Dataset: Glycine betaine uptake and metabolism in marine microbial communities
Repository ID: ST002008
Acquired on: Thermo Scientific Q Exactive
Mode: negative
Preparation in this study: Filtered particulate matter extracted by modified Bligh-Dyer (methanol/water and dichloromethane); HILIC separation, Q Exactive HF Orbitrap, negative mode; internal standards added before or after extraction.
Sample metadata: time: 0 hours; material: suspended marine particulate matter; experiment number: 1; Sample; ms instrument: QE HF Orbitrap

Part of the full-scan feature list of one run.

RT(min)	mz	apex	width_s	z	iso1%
2.66	147.0666	5.5e5	6	-	-
2.66	160.0619	2.3e5	14	-	-
2.66	216.0887	2.3e5	16	-	-
2.66	161.0459	2.3e5	22	-	-
2.66	185.1175	1.2e5	7	-	-
2.66	94.0286	1.1e5	11	-	-
2.66	155.0704	9.8e4	6	-	-
2.67	68.0129	7.1e5	4	-	-
2.67	66.0085	6.9e5	4	-	-
2.67	148.0506	5.4e5	20	-	-
2.67	90.0085	4.8e5	11	-	-
2.67	122.0348	4.6e5	16	-	-
2.67	65.9972	4.4e5	26	-	-
2.67	167.0866	4.3e5	6	-	-
2.67	108.0191	4.1e5	13	-	-
2.67	93.0082	3.8e5	9	-	-
2.67	69.0081	3.7e5	5	-	-
2.67	67.0289	2.6e5	13	-	-
2.67	227.9252	2.2e5	34	-	-
2.67	184.0620	2.2e5	16	-	-
2.67	163.0756	1.3e5	5	-	-
2.67	336.3273	1.1e5	11	-	-
2.69	93.0001	8.3e5	5	-	-
2.69	487.3056	5.8e5	4	-	-
2.69	569.2646	4.7e5	5	1	35
2.69	169.0861	3.0e5	5	-	-
2.69	185.0819	2.9e5	10	-	-
2.69	489.3023	1.6e5	4	-	-
2.69	157.0114	1.5e5	8	-	-
2.70	128.0831	4.2e5	4	-	-
2.70	143.0703	4.2e5	9	-	-
2.70	61.0269	3.4e5	28	-	-
2.70	226.1578	2.4e5	4	-	-
2.70	189.1126	2.0e5	13	-	-
2.70	203.0928	1.6e5	16	-	-
2.70	136.0695	1.5e5	4	-	-
2.72	243.1599	6.4e5	4	-	-
2.72	121.0753	5.5e5	4	-	-
2.72	189.0773	2.9e5	20	-	-
2.72	117.0546	2.6e5	4	-	-
2.72	190.0728	2.3e5	24	-	-
2.72	140.0093	2.3e5	4	-	-
2.72	187.0970	1.7e5	29	-	-
2.72	229.0384	1.2e5	4	-	-
2.73	131.0352	9.1e5	10	-	-
2.73	130.0400	9.0e5	11	-	-
2.73	171.0667	7.5e5	4	-	-
2.73	157.0510	7.0e5	11	-	-
2.73	118.0399	6.8e5	18	-	-
2.73	159.0667	5.9e5	4	-	-
2.73	186.0778	5.7e5	11	-	-
2.73	172.0621	4.7e5	12	-	-
2.73	146.0714	4.4e5	19	-	-
2.73	144.0557	4.0e5	18	-	-
2.73	210.0781	3.6e5	16	-	-
2.73	107.0239	3.3e5	18	-	-
2.73	175.0617	3.1e5	20	-	-
2.73	116.0242	2.5e5	11	-	-
2.73	135.0553	2.4e5	8	-	-
2.73	160.0507	2.3e5	16	-	-
2.73	200.0935	2.3e5	17	-	-
2.73	133.0396	2.0e5	9	-	-
2.73	201.0774	2.0e5	16	-	-
2.73	129.0546	2.0e5	9	-	-
2.73	183.0666	1.8e5	9	-	-
2.73	188.0932	1.8e5	5	-	-
2.73	202.0729	1.8e5	17	-	-
2.73	115.0388	1.2e5	8	-	-
2.73	197.0819	1.1e5	7	-	-
2.74	60.8695	8.1e5	6	-	-
2.74	288.1566	2.7e5	10	-	-
2.74	119.0239	2.2e5	8	-	-
2.74	191.0934	1.8e5	5	-	-
2.76	60.9570	2.3e5	15	-	-
2.76	74.9926	1.8e5	22	-	-
2.77	134.8937	1.5e5	12	-	-
2.77	239.1397	1.0e5	16	-	-
2.79	228.0887	1.7e5	9	-	-
2.79	109.0508	1.4e5	13	-	-
2.79	204.0887	1.0e5	8	-	-
2.80	163.0616	5.9e5	13	-	-
2.80	149.0459	2.7e5	16	-	-
2.80	239.1059	1.6e5	14	-	-
2.80	186.1129	1.6e5	6	-	-
2.80	99.9246	1.3e5	16	-	-
2.82	226.0540	3.0e5	100	-	-
2.82	63.9994	1.7e5	10	-	-
2.83	133.0509	8.4e5	6	-	-
2.83	198.0779	4.9e5	18	-	-
2.83	213.0886	2.9e5	9	-	-
2.83	119.0603	2.4e5	9	-	-
2.83	158.0714	2.2e5	8	-	-
2.83	158.0464	1.9e5	16	-	-
2.83	108.0385	1.8e5	15	-	-
2.85	61.1145	9.0e5	35	-	-
2.85	60.8695	8.5e5	10	-	-
2.85	105.0446	8.1e5	13	-	-
2.85	90.9701	1.8e5	35	-	-
2.85	227.9281	1.8e5	9	-	-
2.85	239.1126	1.2e5	7	-	-
2.87	136.0505	8.8e5	13	-	-
2.87	134.0349	7.6e5	20	-	-
2.87	111.0552	6.1e5	5	-	-
2.87	60.9735	1.3e5	20	-	-
2.90	209.0451	7.6e5	7	-	-
2.90	61.0036	2.7e5	15	-	-
2.91	180.9571	1.2e5	5	-	-
2.91	140.0094	9.5e4	8	-	-
2.93	194.9052	2.7e5	31	-	-
2.93	123.9009	1.4e5	26	-	-
2.93	87.0187	1.3e5	7	-	-
2.93	122.9664	1.3e5	5	-	-
2.94	114.9351	6.7e5	51	-	-
2.94	133.9906	3.6e5	24	-	-
2.94	96.0079	1.2e5	32	-	-
2.94	115.0389	1.1e5	4	-	-
2.96	145.0509	8.9e5	4	-	-
2.96	100.0392	2.8e5	18	-	-
2.96	74.0234	1.9e5	24	-	-
2.96	95.9789	1.4e5	24	-	-
2.97	63.9994	1.7e5	35	-	-
2.97	126.9039	1.1e5	11	-	-
2.99	80.0105	1.9e5	81	-	-
2.99	325.1845	1.5e5	6	-	-
3.04	117.0183	1.2e5	12	-	-
3.04	89.0231	1.1e5	7	-	-
3.05	196.9099	2.8e5	25	-	-
3.05	162.9592	2.3e5	42	-	-
3.07	145.0509	6.1e5	7	-	-
3.07	164.0344	1.9e5	101	-	-
3.07	100.0028	1.0e5	9	-	-
3.08	61.0268	2.7e5	8	-	-
3.08	188.9387	2.1e5	84	-	-
3.08	115.0389	9.3e4	12	-	-
3.10	111.0552	3.5e5	6	-	-
3.10	157.0115	1.1e5	14	-	-
3.14	60.9571	2.9e5	11	-	-
3.14	227.2013	1.4e5	33	-	-
3.18	135.0665	1.6e5	8	-	-
3.18	102.0548	1.3e5	20	-	-
3.19	61.0265	2.5e5	13	-	-
3.19	101.0232	8.8e4	10	-	-
3.21	122.9663	1.8e5	17	-	-
3.21	128.0341	1.2e5	19	-	-
3.21	112.9845	9.1e4	10	-	-
3.22	138.0661	3.9e5	6	-	-
3.22	110.0348	2.8e5	5	-	-
3.22	108.0555	1.3e5	10	-	-
3.26	130.0399	6.5e5	6	-	-
3.26	157.0510	5.8e5	9	-	-
3.26	225.0890	3.0e5	14	-	-
3.26	144.0556	2.9e5	9	-	-
3.26	146.0714	2.5e5	18	-	-
3.26	216.0887	2.1e5	12	-	-
3.26	162.0776	1.8e5	8	-	-
3.26	117.0544	1.1e5	10	-	-
3.26	99.9246	1.1e5	8	-	-
3.26	88.0027	9.0e4	8	-	-
3.30	281.2486	1.2e5	10	-	-
3.30	157.0859	1.0e5	7	-	-
3.32	100.9844	2.7e5	39	-	-
3.32	92.0494	1.7e5	22	-	-
3.33	227.9200	2.0e5	11	-	-
3.35	228.9316	2.7e5	24	-	-
3.35	100.0028	1.3e5	7	-	-
3.36	60.9667	8.8e5	7	-	-
3.36	61.0166	5.7e5	7	-	-
3.38	135.0666	1.8e5	7	-	-
3.38	161.0823	1.6e5	7	-	-
3.40	130.0630	2.5e5	22	-	-
3.41	198.0779	2.6e5	36	-	-
3.41	134.0713	1.8e5	7	-	-
3.43	120.0556	6.8e5	5	-	-
3.43	105.0446	5.3e5	4	-	-
3.43	131.0353	4.7e5	6	-	-
3.43	125.0345	2.9e5	22	-	-
3.43	162.0664	2.4e5	17	-	-
3.43	72.0078	1.8e5	19	-	-
3.49	87.0187	1.2e5	22	-	-
3.49	336.3273	1.1e5	7	-	-
3.50	239.1399	1.5e5	8	-	-
3.52	133.0509	5.6e5	8	-	-
3.52	171.0667	5.0e5	9	-	-
3.52	118.0399	4.7e5	7	-	-
3.52	150.0664	4.2e5	4	-	-
3.52	131.0353	3.9e5	4	-	-
3.52	90.0085	1.9e5	10	-	-
3.54	145.0509	8.1e5	5	-	-
3.54	92.0242	7.8e5	5	-	-
3.54	65.0133	7.7e5	10	-	-
3.54	121.0508	6.3e5	5	-	-
3.54	60.8695	5.8e5	8	-	-
3.54	82.0286	5.8e5	5	-	-
3.54	136.0506	5.3e5	5	-	-
3.54	163.0616	4.8e5	7	-	-
3.54	148.0506	4.7e5	8	-	-
3.54	147.0666	4.6e5	7	-	-
3.54	123.0553	4.6e5	7	-	-
3.54	110.0347	4.2e5	5	-	-
3.54	159.0668	3.9e5	8	-	-
3.54	138.0663	3.4e5	7	-	-
3.54	135.0666	2.3e5	7	-	-
3.54	173.0824	2.3e5	7	-	-
3.54	175.0617	2.3e5	14	-	-
3.54	97.0395	2.1e5	46	-	-
3.54	95.9789	1.3e5	23	-	-
3.54	123.9009	9.7e4	12	-	-
3.55	82.9529	4.3e5	17	-	-
3.55	123.4326	1.1e5	8	-	-
3.57	112.9980	1.8e5	47	-	-
3.58	111.0188	9.3e4	7	-	-
3.60	60.9571	2.4e5	7	-	-
3.60	84.9500	1.7e5	15	-	-
3.60	154.0864	1.3e5	12	-	-
3.60	281.2486	8.9e4	6	-	-
3.61	61.0168	7.0e5	4	-	-
3.63	60.9787	2.2e5	22	-	-
3.63	63.9994	1.3e5	13	-	-
3.64	114.9350	6.3e5	13	-	-
3.64	61.0358	3.1e5	47	-	-
3.64	60.9737	1.8e5	12	-	-
3.64	61.0366	1.6e5	6	-	-
3.66	186.0063	3.6e5	22	-	-
3.66	128.0090	9.3e4	5	-	-
3.68	227.9173	2.1e5	18	-	-
3.69	60.9667	8.9e5	5	-	-
3.69	227.9221	2.2e5	31	-	-
3.69	112.9845	1.1e5	12	-	-
3.71	87.0439	4.8e5	185	-	-
3.71	65.9971	1.7e5	8	-	-
3.71	227.2013	1.3e5	19	-	-
3.71	157.0114	1.1e5	14	-	-
3.74	61.0268	3.1e5	10	-	-
3.74	107.0239	1.9e5	9	-	-
3.74	173.0823	1.6e5	6	-	-
3.74	325.1845	1.4e5	20	-	-
3.74	177.0772	1.1e5	6	-	-
3.77	60.8695	5.6e5	5	-	-
3.77	121.0396	1.4e5	5	-	-
3.77	336.3272	1.1e5	8	-	-
3.78	137.0346	2.2e5	42	-	-
3.80	239.1398	1.4e5	11	-	-
3.82	213.0116	3.2e5	31	-	-
3.83	72.0079	1.7e5	32	-	-
3.83	102.0548	1.2e5	19	-	-
3.83	221.0815	1.2e5	6	-	-
3.86	141.0003	1.5e5	16	-	-
3.88	114.9350	5.2e5	7	-	-
3.88	61.0268	3.0e5	7	-	-
3.88	122.9664	1.1e5	21	-	-
3.89	120.0555	7.0e5	6	-	-
3.89	130.0400	5.6e5	5	-	-
3.89	133.0509	5.5e5	7	-	-
3.89	105.0446	5.5e5	5	-	-
3.89	157.0511	5.0e5	5	-	-
3.89	118.0399	4.9e5	6	-	-
3.89	131.0352	4.9e5	5	-	-
3.89	171.0668	4.8e5	5	-	-
3.89	148.0506	4.7e5	4	-	-
3.89	134.0349	4.6e5	18	-	-
3.89	150.0663	4.4e5	15	-	-
3.89	186.0778	4.3e5	5	-	-
3.89	159.0667	4.2e5	5	-	-
3.89	122.0347	3.4e5	5	-	-
3.89	147.0665	3.4e5	6	-	-
3.89	144.0557	3.0e5	5	-	-
3.89	173.0823	2.9e5	7	-	-
3.89	172.0622	1.7e5	7	-	-
3.89	95.9789	1.6e5	21	-	-
3.89	108.0555	1.6e5	4	-	-
3.89	173.0459	1.2e5	12	-	-
3.91	145.0509	8.2e5	5	-	-
3.91	163.0615	4.8e5	6	-	-
3.91	136.0505	4.7e5	6	-	-
3.91	162.0664	2.6e5	7	-	-
3.91	149.0458	1.2e5	7	-	-
3.92	82.0398	8.3e5	6	-	-
3.92	92.0241	4.4e5	6	-	-
3.92	82.0286	4.2e5	11	-	-
3.92	61.0037	3.6e5	22	-	-
3.92	111.0552	3.2e5	6	-	-
3.92	87.0075	2.0e5	37	-	-
3.92	87.0187	8.8e4	6	-	-
3.92	123.4302	8.1e4	6	-	-
3.94	227.2014	1.4e5	9	-	-
4.02	145.0509	6.5e5	9	-	-
4.02	60.9566	3.9e5	17	-	-
4.02	128.0341	1.9e5	13	-	-
4.03	136.0505	4.7e5	7	-	-
4.03	134.0713	2.2e5	9	-	-
4.03	123.0665	2.1e5	11	-	-
4.03	80.0105	1.6e5	21	-	-
4.03	103.0389	1.3e5	31	-	-
4.03	108.0555	1.3e5	7	-	-
4.03	239.1126	8.2e4	6	-	-
4.05	112.9980	1.8e5	62	-	-
4.06	121.0508	7.3e5	7	-	-
4.06	130.0399	5.0e5	7	-	-
4.06	157.0510	4.1e5	7	-	-
4.06	186.0779	3.4e5	7	-	-
4.06	198.0779	3.3e5	7	-	-
4.06	135.0666	2.4e5	9	-	-
4.06	162.0776	2.2e5	17	-	-
4.06	172.0621	2.2e5	7	-	-
4.06	96.0555	2.2e5	25	-	-
4.06	146.0714	2.0e5	7	-	-
4.06	225.0891	2.0e5	5	-	-
4.06	137.9394	1.9e5	24	-	-
4.06	121.0395	1.7e5	6	-	-
4.08	88.0028	1.0e5	12	-	-
4.11	96.0079	1.4e5	22	-	-
4.14	194.0754	1.5e5	7	-	-
4.19	60.9665	8.8e5	7	-	-
4.19	60.8695	6.6e5	8	-	-
4.19	161.9128	1.1e5	10	-	-
4.20	120.0555	7.6e5	8	-	-
4.20	81.0445	5.6e5	4	-	-
4.20	110.0347	5.5e5	7	-	-
4.20	138.0661	4.7e5	5	-	-
4.20	111.0552	4.5e5	4	-	-
4.20	150.0663	4.3e5	4	-	-
4.20	95.0239	3.6e5	6	-	-
4.20	108.0554	3.4e5	10	-	-
4.20	173.0823	2.4e5	6	-	-
4.20	63.9912	2.4e5	12	-	-
4.20	97.0395	2.2e5	4	-	-
4.20	560.8757	1.9e5	94	-	-
4.22	114.9351	5.9e5	12	-	-
4.22	111.0188	1.4e5	16	-	-
4.22	311.1687	1.1e5	7	-	-
4.24	177.0774	2.5e5	10	-	-
4.24	90.0085	1.9e5	7	-	-
4.24	117.0181	1.0e5	6	-	-
4.25	154.0864	1.6e5	60	-	-
4.28	115.0389	3.6e5	27	-	-
4.30	60.8695	6.6e5	7	-	-
4.30	61.9911	2.6e5	14	-	-
4.30	92.0493	1.7e5	35	-	-
4.30	74.0235	1.2e5	6	-	-
4.31	214.0795	2.0e5	24	-	-
4.31	336.3272	1.6e5	9	-	-
4.35	66.0085	5.5e5	5	-	-
4.35	99.0188	4.2e5	8	-	-
4.35	97.0395	2.3e5	7	-	-
4.35	88.0027	1.3e5	6	-	-
4.35	122.9663	1.1e5	11	-	-
4.36	100.0025	1.2e5	10	-	-
4.38	61.0367	1.7e5	7	-	-
4.38	325.1843	1.3e5	7	-	-
4.39	114.9350	5.9e5	9	-	-
4.42	133.0509	5.3e5	5	-	-
4.42	72.0078	1.5e5	9	-	-
4.44	194.0755	1.4e5	12	-	-
4.44	162.9591	1.3e5	12	-	-
4.45	227.9151	2.3e5	57	-	-
4.47	72.9919	1.4e5	7	-	-
4.48	118.0399	7.3e5	15	-	-
4.48	146.0713	2.2e5	17	-	-
4.48	325.1844	1.2e5	14	-	-
4.50	133.0508	6.1e5	6	-	-
4.50	175.0617	3.1e5	10	-	-
4.50	61.0083	1.7e5	19	-	-
4.50	207.0869	7.9e4	6	-	-
4.52	121.0508	8.8e5	9	-	-
4.52	105.0446	8.4e5	5	-	-
4.52	134.0349	8.2e5	7	-	-
4.52	157.0510	7.7e5	7	-	-
4.52	171.0667	7.7e5	15	-	-
4.52	82.0286	7.0e5	5	-	-
4.52	163.0616	6.9e5	7	-	-
4.52	68.0129	6.5e5	13	-	-
4.52	186.0779	6.2e5	10	-	-
4.52	147.0666	6.2e5	7	-	-
4.52	123.0553	6.1e5	5	-	-
4.52	159.0667	6.1e5	11	-	-
4.52	148.0506	5.9e5	20	-	-
4.52	122.0348	5.5e5	8	-	-
4.52	95.0239	5.0e5	5	-	-
4.52	107.0239	4.2e5	6	-	-
4.52	124.0505	3.9e5	22	-	-
4.52	110.0347	3.8e5	14	-	-
4.52	65.9972	3.6e5	7	-	-
4.52	108.0555	3.4e5	11	-	-
4.52	138.0662	3.4e5	5	-	-
4.52	96.0555	3.1e5	13	-	-
4.52	97.0395	3.0e5	8	-	-
4.52	149.0458	2.8e5	10	-	-
4.52	121.0395	2.2e5	9	-	-
4.52	162.0776	2.0e5	17	-	-
4.52	74.0234	1.9e5	8	-	-
4.52	190.0727	1.4e5	13	-	-
4.53	61.0102	1.6e5	7	-	-
4.58	136.0505	6.6e5	6	-	-
4.58	172.0621	3.1e5	11	-	-
4.59	60.8695	6.2e5	11	-	-
4.62	311.1687	1.4e5	29	-	-
4.66	114.9350	6.5e5	21	-	-
4.66	61.0270	3.1e5	27	-	-
4.66	239.1398	1.4e5	18	-	-
4.67	560.8759	2.0e5	73	-	-
